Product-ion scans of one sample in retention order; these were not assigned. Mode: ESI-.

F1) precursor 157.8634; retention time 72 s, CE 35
strong (>30%): 125.8725 157.8620
medium (5-30%): 41.9981 51.0783 75.0145 83.9759 104.8586 108.0489 117.8381 122.8934 133.8800

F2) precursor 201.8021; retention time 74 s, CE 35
strong (>30%): 164.8354
medium (5-30%): 166.8324 201.8013

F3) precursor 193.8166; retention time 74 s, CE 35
strong (>30%): 158.8459
medium (5-30%): 178.3002 193.8144
weak (<5%): 44.2271 50.7281 178.2907

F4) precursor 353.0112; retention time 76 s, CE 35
strong (>30%): 114.9511 265.0302 309.0204
medium (5-30%): 92.9275 94.9245 116.9279 138.9510 165.9619 167.9776 183.9725 191.9776 211.9673 237.0354 353.0102

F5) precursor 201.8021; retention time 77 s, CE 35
strong (>30%): 164.8354
medium (5-30%): 166.8324 201.8012
weak (<5%): 74.0243

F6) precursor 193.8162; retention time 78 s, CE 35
strong (>30%): 158.8460
medium (5-30%): 44.9977 193.8148
weak (<5%): 40.9598 49.0449 71.0135 88.0400 124.8320 133.1615

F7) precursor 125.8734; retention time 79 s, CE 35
strong (>30%): 41.9981 56.8892 120.9711 125.8725

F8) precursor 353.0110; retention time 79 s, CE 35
strong (>30%): 114.9511 183.9726 237.0356 265.0303 309.0206
medium (5-30%): 92.9276 96.9406 116.9280 138.9511 156.9617 165.9620 167.9776 211.9674 353.0103

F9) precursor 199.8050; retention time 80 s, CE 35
strong (>30%): 162.8384 164.8353
medium (5-30%): 114.9510 199.8041
weak (<5%): 93.9088 98.9562 99.9561 115.9508

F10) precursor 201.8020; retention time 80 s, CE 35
strong (>30%): 164.8354
medium (5-30%): 166.8325 201.8011
weak (<5%): 46.9596 73.9681 88.9830 162.0745

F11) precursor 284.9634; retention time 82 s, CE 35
strong (>30%): 125.8725
medium (5-30%): 160.8414
weak (<5%): 123.8772

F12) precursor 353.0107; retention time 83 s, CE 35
strong (>30%): 114.9511 265.0303 309.0206
medium (5-30%): 138.9511 156.9616 165.9620 167.9777 183.9726 191.9776 211.9673 221.0408 236.9994 237.0355 353.0102

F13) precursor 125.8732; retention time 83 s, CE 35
strong (>30%): 57.9752 82.0295 125.8725
medium (5-30%): 41.9981 67.0206 82.9834

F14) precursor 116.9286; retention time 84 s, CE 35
strong (>30%): 99.9252 116.9279
weak (<5%): 73.0291

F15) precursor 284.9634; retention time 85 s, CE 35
strong (>30%): 125.8725
medium (5-30%): 87.0083 160.8413
weak (<5%): 92.9275 94.9246 116.9279

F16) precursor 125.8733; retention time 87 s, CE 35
strong (>30%): 41.9982 57.9754 76.9946 82.0294 125.8726

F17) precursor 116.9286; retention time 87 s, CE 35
strong (>30%): 99.9252 116.9279
weak (<5%): 73.0290 74.0243

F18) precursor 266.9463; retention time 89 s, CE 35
strong (>30%): 121.9990 165.0046
medium (5-30%): 98.9554 109.9333 125.9282 133.9445 166.0124 248.9347
weak (<5%): 123.0068 152.9391

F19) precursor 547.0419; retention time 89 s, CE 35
strong (>30%): 167.0202
medium (5-30%): 357.0300
weak (<5%): 124.0146

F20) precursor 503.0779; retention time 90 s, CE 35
strong (>30%): 167.0202
weak (<5%): 124.0146 262.9641 334.9853

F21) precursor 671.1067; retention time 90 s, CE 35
strong (>30%): 167.0201
medium (5-30%): 335.0479
weak (<5%): 334.9851 412.9817

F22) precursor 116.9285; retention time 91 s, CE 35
strong (>30%): 99.9253 116.9279
weak (<5%): 73.0291

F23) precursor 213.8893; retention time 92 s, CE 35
strong (>30%): 125.8725

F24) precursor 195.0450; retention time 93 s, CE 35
strong (>30%): 88.0145 88.0478 89.0208 112.0145 113.0207 114.0269
medium (5-30%): 42.0091 59.0467 60.0530 61.0592 87.0416 89.0541 90.0271 160.8414

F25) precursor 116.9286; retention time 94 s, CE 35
strong (>30%): 99.9252 116.9279
weak (<5%): 73.0290

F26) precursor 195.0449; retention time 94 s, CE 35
strong (>30%): 89.0180 89.0208 89.0512 90.0242 113.0178 114.0241 115.0303 160.8414
medium (5-30%): 60.0530 61.0563 61.0593 88.0145 88.0479 90.0575

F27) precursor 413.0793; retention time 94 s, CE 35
strong (>30%): 113.0207 114.0270 195.0440
medium (5-30%): 88.0145 88.0478 89.0208 112.0145
weak (<5%): 87.0416 89.0541 90.0271 132.0375 196.0479

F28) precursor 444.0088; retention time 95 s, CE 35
strong (>30%): 133.9967 159.9759 178.0530 203.9655 266.0322
medium (5-30%): 149.9915 160.0425 160.9837 176.0373 187.9707 204.0319 204.9733 222.0427 292.0117

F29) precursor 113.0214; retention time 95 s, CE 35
strong (>30%): 44.9977 68.9953

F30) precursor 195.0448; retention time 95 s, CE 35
strong (>30%): 60.0529 88.0478 89.0208 89.0542 91.0250 96.9610 112.0144 112.9558 113.0207 114.0269 114.9511 115.0249 162.8384 168.9616

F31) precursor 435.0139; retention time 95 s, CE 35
strong (>30%): 113.0207 114.0270 195.0439
medium (5-30%): 88.0478 89.0208 112.0144 168.9583 169.0249 197.0196 212.9812 213.0145 241.0095 256.9710 328.9889

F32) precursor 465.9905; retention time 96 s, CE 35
strong (>30%): 221.0353
medium (5-30%): 133.9969 159.9762 160.9507 176.9789 177.0456 177.9866 204.9738 221.9767 261.9691 288.0149 332.0051
weak (<5%): 160.9841 195.0443

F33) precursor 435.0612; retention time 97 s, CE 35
strong (>30%): 113.0207 114.0270 195.0439 241.0094 256.9709
medium (5-30%): 89.0208 112.0145 168.9583 168.9916 169.0249 197.0196 212.9812 213.0145 328.9890

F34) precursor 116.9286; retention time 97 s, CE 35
strong (>30%): 99.9252 116.9279
weak (<5%): 73.0290

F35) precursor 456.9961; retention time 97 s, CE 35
strong (>30%): 168.9583 212.9816 256.9709 295.0144
medium (5-30%): 89.0208 111.0193 114.0269 142.9791 168.9917 184.9865 185.9928 208.9506 279.0191 323.0086

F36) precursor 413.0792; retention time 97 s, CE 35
strong (>30%): 113.0207 114.0269 195.0438
medium (5-30%): 88.0145 88.0478 89.0208 112.0144
weak (<5%): 87.0415 89.0541 90.0271 132.0374 196.0476

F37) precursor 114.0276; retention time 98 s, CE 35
strong (>30%): 68.9953 69.9986
medium (5-30%): 42.0091 44.9978 114.0269
weak (<5%): 42.0424 46.0011 67.0185 68.0247

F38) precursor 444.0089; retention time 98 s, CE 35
strong (>30%): 133.9967 159.9759 178.0530 203.9655 266.0322
medium (5-30%): 131.9811 149.9915 160.9838 176.0374 187.9707 194.0476 204.9733 222.0427 292.0117

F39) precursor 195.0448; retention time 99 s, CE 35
strong (>30%): 88.0146 88.0478 89.0208 112.0145 113.0207 114.0270
medium (5-30%): 42.0091 44.0248 59.0467 60.0530 61.0592 87.0416 89.0541 90.0271

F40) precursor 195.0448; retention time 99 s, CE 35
strong (>30%): 114.0240 128.0346
medium (5-30%): 60.0530 62.0625 88.0145 88.0450 88.0479 89.0179 89.0208 89.0511 90.0241 90.0574 113.0178 115.0303

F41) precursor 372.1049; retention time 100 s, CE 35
strong (>30%): 128.0347

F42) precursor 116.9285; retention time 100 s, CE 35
strong (>30%): 99.9252 116.9279
weak (<5%): 73.0290

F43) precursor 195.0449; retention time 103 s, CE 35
strong (>30%): 60.0529 88.0145 88.0478 89.0208 112.0144 113.0207 114.0269
medium (5-30%): 42.0091 59.0467 61.0592 87.0415 89.0541 90.0271 160.8413

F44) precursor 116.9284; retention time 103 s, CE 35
strong (>30%): 99.9252 116.9279
weak (<5%): 73.0290

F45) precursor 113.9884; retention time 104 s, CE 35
strong (>30%): 68.9953 69.9986

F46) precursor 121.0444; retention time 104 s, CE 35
strong (>30%): 77.0541
medium (5-30%): 121.0438
weak (<5%): 102.0270

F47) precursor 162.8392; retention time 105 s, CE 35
strong (>30%): 44.9978 118.9179 118.9922 134.9130 162.8382
medium (5-30%): 44.9809 51.0036 80.0162 94.9246 141.1109 145.8901 153.0926 155.1238

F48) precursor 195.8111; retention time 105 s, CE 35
strong (>30%): 88.0145 88.0478 89.0208 112.0144 113.0207 114.0269 160.8414
medium (5-30%): 42.0091 60.0529 61.0592 87.0415 89.0541 90.0271 195.8100

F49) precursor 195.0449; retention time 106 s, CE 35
strong (>30%): 88.0145 88.0478 89.0208 112.0145 113.0207 114.0269 160.8413
medium (5-30%): 42.0091 60.0529 61.0592 87.0415 89.0541 90.0270 96.9596

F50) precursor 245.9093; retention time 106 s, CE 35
strong (>30%): 125.8725

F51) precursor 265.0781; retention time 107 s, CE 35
strong (>30%): 77.0541 121.0438
medium (5-30%): 102.0270

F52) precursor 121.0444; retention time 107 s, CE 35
strong (>30%): 77.0541 78.0575
medium (5-30%): 103.0304

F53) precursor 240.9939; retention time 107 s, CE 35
strong (>30%): 96.9595
medium (5-30%): 77.0541 121.0438

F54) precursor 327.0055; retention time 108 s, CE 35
strong (>30%): 201.9875 240.9738
medium (5-30%): 114.9510 115.9572 157.9979 177.0010 181.9646 210.9664 212.9788 238.9611 327.0042
weak (<5%): 96.9404 99.9625 151.0218

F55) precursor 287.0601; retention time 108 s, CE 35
strong (>30%): 77.0541 121.0438
medium (5-30%): 102.0271 129.8666
weak (<5%): 127.8697 143.0256

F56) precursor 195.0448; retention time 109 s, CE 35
strong (>30%): 88.0145 88.0478 89.0208 96.9595 112.0144 113.0207 114.0269 160.8413
medium (5-30%): 59.0467 60.0530 61.0592 87.0415 89.0541 90.0270

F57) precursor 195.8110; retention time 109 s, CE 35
strong (>30%): 88.0145 88.0478 89.0208 112.0144 113.0207 114.0270 160.8413
medium (5-30%): 44.0248 60.0530 61.0592 87.0416 89.0541 90.0271 195.8101

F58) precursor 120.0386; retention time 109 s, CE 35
strong (>30%): 76.0478
medium (5-30%): 77.0541 120.0375

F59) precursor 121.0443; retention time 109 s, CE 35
strong (>30%): 77.0541 79.0583
medium (5-30%): 44.9978 78.0575 104.0312
weak (<5%): 43.9219 72.0450 75.9004

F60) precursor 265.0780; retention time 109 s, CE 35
strong (>30%): 77.0541 78.0575 121.0438 122.0472 132.9888 176.9786
medium (5-30%): 73.9456 101.9404 103.0304 117.9352 145.9300 161.8932 162.8928 220.9683

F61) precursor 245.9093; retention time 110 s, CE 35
strong (>30%): 125.8726

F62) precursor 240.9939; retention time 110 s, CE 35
strong (>30%): 96.9595
medium (5-30%): 77.0541 121.0438

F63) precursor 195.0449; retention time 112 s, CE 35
strong (>30%): 88.0145 88.0478 89.0208 96.9595 112.0144 113.0207 114.0269
medium (5-30%): 59.0467 60.0529 61.0592 87.0415 89.0541 90.0270 160.8414

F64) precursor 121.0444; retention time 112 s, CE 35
strong (>30%): 77.0541
medium (5-30%): 121.0438
weak (<5%): 102.0270

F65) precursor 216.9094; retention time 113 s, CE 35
strong (>30%): 96.9595
weak (<5%): 89.0208

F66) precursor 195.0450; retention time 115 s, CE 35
strong (>30%): 88.0145 88.0478 89.0208 96.9595 112.0144 113.0207 114.0269 160.8413
medium (5-30%): 42.0091 60.0529 61.0592 87.0416 89.0541 90.0271

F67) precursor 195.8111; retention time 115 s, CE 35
strong (>30%): 88.0478 89.0208 113.0207 114.0269 160.8413
medium (5-30%): 59.0467 60.0529 61.0592 87.0415 88.0145 89.0541 90.0271 112.0144 195.8100

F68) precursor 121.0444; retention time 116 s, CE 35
strong (>30%): 77.0541
medium (5-30%): 121.0438
weak (<5%): 102.0270

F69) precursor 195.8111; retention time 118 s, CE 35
strong (>30%): 89.0208 113.0207 160.8413
medium (5-30%): 59.0468 60.0530 61.0592 87.0415 88.0145 88.0478 89.0541 90.0272 112.0144 114.0269 195.8101

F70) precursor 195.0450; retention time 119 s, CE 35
strong (>30%): 88.0145 88.0478 89.0208 96.9595 112.0144 113.0207 114.0269 160.8413
medium (5-30%): 44.0248 60.0529 61.0592 87.0415 89.0541 90.0270

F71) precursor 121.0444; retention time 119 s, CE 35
strong (>30%): 77.0541
medium (5-30%): 121.0437
weak (<5%): 75.0082 92.0262 102.0270

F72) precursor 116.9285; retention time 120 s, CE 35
strong (>30%): 99.9252 116.9279
weak (<5%): 73.0290

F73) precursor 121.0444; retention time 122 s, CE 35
strong (>30%): 77.0541
medium (5-30%): 121.0438
weak (<5%): 75.0082 92.0262 102.0270

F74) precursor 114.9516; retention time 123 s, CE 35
strong (>30%): 68.9953 97.9307 114.9510
medium (5-30%): 41.0029 41.9982 44.9978 47.0020 55.9357

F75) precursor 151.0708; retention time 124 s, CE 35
strong (>30%): 86.0509 88.0665 106.0770
medium (5-30%): 44.9979 151.0701
weak (<5%): 41.9982 44.0719 107.0499 145.1812

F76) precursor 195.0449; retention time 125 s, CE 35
strong (>30%): 88.0145 88.0478 89.0208 96.9596 112.0145 113.0207 114.0269
medium (5-30%): 42.0091 44.0247 60.0530 61.0593 87.0415 89.0541 90.0271

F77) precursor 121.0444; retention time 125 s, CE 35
strong (>30%): 77.0541
medium (5-30%): 75.0082 92.0262 121.0438
weak (<5%): 102.0271

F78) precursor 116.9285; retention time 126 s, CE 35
strong (>30%): 100.9254
medium (5-30%): 73.0290
weak (<5%): 50.9712 55.8913 56.0100 69.9759 73.9688 93.9774 100.0766 112.1058

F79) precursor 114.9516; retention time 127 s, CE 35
strong (>30%): 68.9953 97.9308 114.9510
medium (5-30%): 41.9982 43.0185 44.9978 47.0021

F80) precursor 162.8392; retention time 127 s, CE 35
strong (>30%): 44.9977 92.9954 118.9178 118.9919 134.9131 162.8385
medium (5-30%): 43.9065 97.0745 121.8561 125.8394 136.0298 149.8967

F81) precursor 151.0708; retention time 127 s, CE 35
strong (>30%): 86.0508 88.0665 106.0770
medium (5-30%): 44.9978 151.0702
weak (<5%): 64.0642 91.9933 93.0342 105.8768

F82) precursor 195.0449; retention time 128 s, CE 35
strong (>30%): 60.0529 88.0145 88.0478 89.0208 96.9595 112.0145 113.0207 114.0269 160.8414
medium (5-30%): 61.0592 87.0415 89.0541 90.0270 104.9284

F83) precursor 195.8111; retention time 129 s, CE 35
strong (>30%): 88.0146 88.0478 89.0208 113.0208 114.0270 160.8414
medium (5-30%): 60.0530 61.0593 68.0247 87.0416 89.0541 90.0272 112.0144 195.8103

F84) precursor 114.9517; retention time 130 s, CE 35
strong (>30%): 97.9308 114.9510
medium (5-30%): 41.9982 44.9978 47.0021 68.9953

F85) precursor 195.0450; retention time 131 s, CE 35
strong (>30%): 88.0145 88.0478 89.0208 96.9595 112.0144 113.0207 114.0269 160.8413
medium (5-30%): 60.0529 61.0592 87.0415 89.0541 90.0270 104.9284

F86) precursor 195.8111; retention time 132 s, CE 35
strong (>30%): 88.0478 89.0208 113.0207 114.0270 160.8413
medium (5-30%): 42.0091 60.0530 61.0592 87.0416 88.0145 89.0541 90.0271 112.0146 195.8101

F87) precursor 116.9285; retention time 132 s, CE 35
strong (>30%): 99.9252 116.9279
weak (<5%): 73.0290

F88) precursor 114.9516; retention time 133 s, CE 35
strong (>30%): 68.9953 97.9308 114.9509
medium (5-30%): 41.9982 44.9978 47.0020 47.9282 48.0247 59.0135

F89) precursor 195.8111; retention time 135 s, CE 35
strong (>30%): 88.0145 88.0478 89.0208 113.0207 114.0270 160.8414
medium (5-30%): 60.0530 61.0592 61.9880 87.0417 89.0513 89.0542 90.0272 112.0144

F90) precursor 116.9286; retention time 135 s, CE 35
strong (>30%): 99.9252 116.9279
medium (5-30%): 73.0290

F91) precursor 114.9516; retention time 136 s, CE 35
strong (>30%): 68.9953 97.9307 114.9510
medium (5-30%): 41.0029 41.9981 44.9978 47.0020 52.8999

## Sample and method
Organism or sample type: Homo sapiens
Mass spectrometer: Thermo Orbitrap Fusion Lumos Tribrid
Sample: clinical group: leukemia, short-term responder to CD19 CAR T therapy; time: day 28 after CAR T infusion; treatment: CD19 CAR T cell therapy; method: reversed-phase negative; material: bone marrow serum; outcome: Short term responders
Dataset: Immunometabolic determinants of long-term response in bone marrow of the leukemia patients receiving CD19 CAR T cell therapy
